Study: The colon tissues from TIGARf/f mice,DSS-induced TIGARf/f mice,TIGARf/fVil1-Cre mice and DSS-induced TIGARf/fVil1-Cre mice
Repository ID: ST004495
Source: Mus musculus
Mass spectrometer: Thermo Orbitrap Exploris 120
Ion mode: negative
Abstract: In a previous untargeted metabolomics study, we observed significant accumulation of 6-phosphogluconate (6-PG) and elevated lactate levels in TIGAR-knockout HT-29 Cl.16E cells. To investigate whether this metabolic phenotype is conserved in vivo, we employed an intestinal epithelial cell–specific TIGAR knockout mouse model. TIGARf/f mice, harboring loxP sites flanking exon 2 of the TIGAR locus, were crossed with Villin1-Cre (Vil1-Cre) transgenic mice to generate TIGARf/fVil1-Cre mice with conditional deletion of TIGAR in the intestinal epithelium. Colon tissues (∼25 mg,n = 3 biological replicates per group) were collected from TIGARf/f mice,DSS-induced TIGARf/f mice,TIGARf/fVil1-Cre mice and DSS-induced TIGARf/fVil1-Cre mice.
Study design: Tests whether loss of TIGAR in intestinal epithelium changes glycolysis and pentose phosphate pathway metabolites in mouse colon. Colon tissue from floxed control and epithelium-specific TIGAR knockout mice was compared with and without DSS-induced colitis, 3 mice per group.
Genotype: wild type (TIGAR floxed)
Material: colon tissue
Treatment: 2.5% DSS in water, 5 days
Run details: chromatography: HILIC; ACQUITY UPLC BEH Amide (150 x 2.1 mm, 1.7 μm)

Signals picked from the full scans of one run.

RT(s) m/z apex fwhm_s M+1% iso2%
6 119.9470 3.6e5 7 - -
8 119.0170 4.2e5 7 - -
12 117.9287 6.3e5 10 - -
12 119.9470 3.3e5 1 - -
15 119.9470 3.7e5 8 - -
20 117.9287 6.4e5 1 - -
21 117.9287 6.2e5 3 - -
21 119.0170 4.5e5 13 - -
22 119.9470 3.5e5 3 - -
27 119.9470 3.3e5 3 - -
28 119.0170 4.0e5 3 - -
30 119.9470 3.2e5 3 - -
32 119.0170 4.3e5 2 - -
35 117.9287 6.1e5 14 - -
37 119.9470 3.3e5 4 - -
37 119.0170 4.2e5 5 - -
38 181.9963 4.9e5 1 16 -
38 152.0129 1.7e5 2 - -
38 293.0330 1.4e5 1 - -
39 321.0280 7.4e5 2 15 -
40 348.0382 2.3e5 2 - -
40 371.0041 3.7e5 1 16 -
40 266.0221 3.5e5 2 13 -
40 206.0108 1.4e5 2 - -
40 150.0021 1.3e5 1 - -
41 305.0332 4.6e5 1 19 -
41 119.9470 3.3e5 17 - -
41 387.1556 1.7e5 1 - -
42 210.0057 6.2e5 1 8 -
42 320.0439 5.0e5 1 15 -
42 194.0108 4.2e5 1 - -
42 384.1816 1.6e5 2 - -
42 169.0156 4.3e5 2 - -
42 142.0047 3.7e5 1 - -
42 145.9996 2.2e5 2 - -
42 218.0115 2.2e5 1 - -
42 385.1665 1.4e5 1 - -
42 339.0379 1.3e5 1 - -
42 169.9996 3.9e5 2 - -
42 157.9996 2.6e5 1 - -
42 118.0047 2.3e5 1 - -
43 179.0237 4.9e5 2 - -
43 222.0421 2.3e5 1 - -
43 209.0235 1.9e5 2 - -
43 440.2664 2.2e5 1 - -
43 527.2107 4.7e5 2 32 -
43 383.0099 3.6e5 2 18 -
43 340.0040 2.1e5 2 - -
43 90.0097 2.1e5 2 - -
43 181.0155 1.5e5 3 - -
44 148.9993 7.7e5 1 8 -
44 489.2593 6.4e5 1 33 -
44 98.9491 4.3e5 2 - -
44 393.1371 3.1e5 2 24 -
44 451.1793 2.2e5 1 - -
44 187.0262 1.8e5 2 - -
44 100.9461 1.4e5 1 - -
44 105.9894 2.4e5 1 - -
45 210.9945 5.6e5 2 - -
45 183.0313 1.6e5 2 - -
45 239.0674 3.0e5 2 - -
45 211.0373 2.6e5 1 - -
46 94.0047 2.2e5 1 - -
46 395.1005 2.1e5 2 - -
46 365.0330 1.3e5 1 - -
46 348.0382 3.9e5 1 - -
46 659.2681 2.4e5 3 49 -
46 509.3305 2.0e5 3 31 -
46 341.1786 1.9e5 2 - -
46 285.1165 1.9e5 2 - -
46 202.9656 8.0e5 1 - -
46 123.0088 7.3e5 1 - -
46 185.0104 4.0e5 3 - -
46 267.0636 1.3e5 2 - -
47 489.2773 8.2e5 2 33 -
47 117.9287 6.7e5 14 - -
47 351.0378 1.6e5 2 - -
47 226.0370 1.4e5 2 - -
47 305.0483 1.4e5 1 - -
48 115.9812 5.4e5 2 - -
48 93.0094 3.9e5 2 - -
48 183.0128 2.0e5 2 - -
48 204.9812 1.9e5 3 - -
48 234.9836 1.7e5 1 - -
48 152.9765 2.3e5 2 - -
48 393.9870 2.5e5 1 - -
48 525.1951 2.0e5 3 32 -
48 211.0361 1.8e5 1 - -
48 282.1348 1.8e5 2 - -
48 439.2856 1.6e5 5 31 -
49 109.0295 4.5e5 2 - -
49 200.9863 2.4e5 2 - -
49 416.1534 1.8e5 1 - -
49 518.2675 1.3e5 2 - -
49 351.0176 1.0e6 2 18 -
49 244.9971 2.0e5 2 - -
50 230.9969 9.1e5 2 9 -
50 335.0596 5.1e5 1 16 -
50 215.0020 4.0e5 2 - -
50 151.0401 2.1e5 1 - -
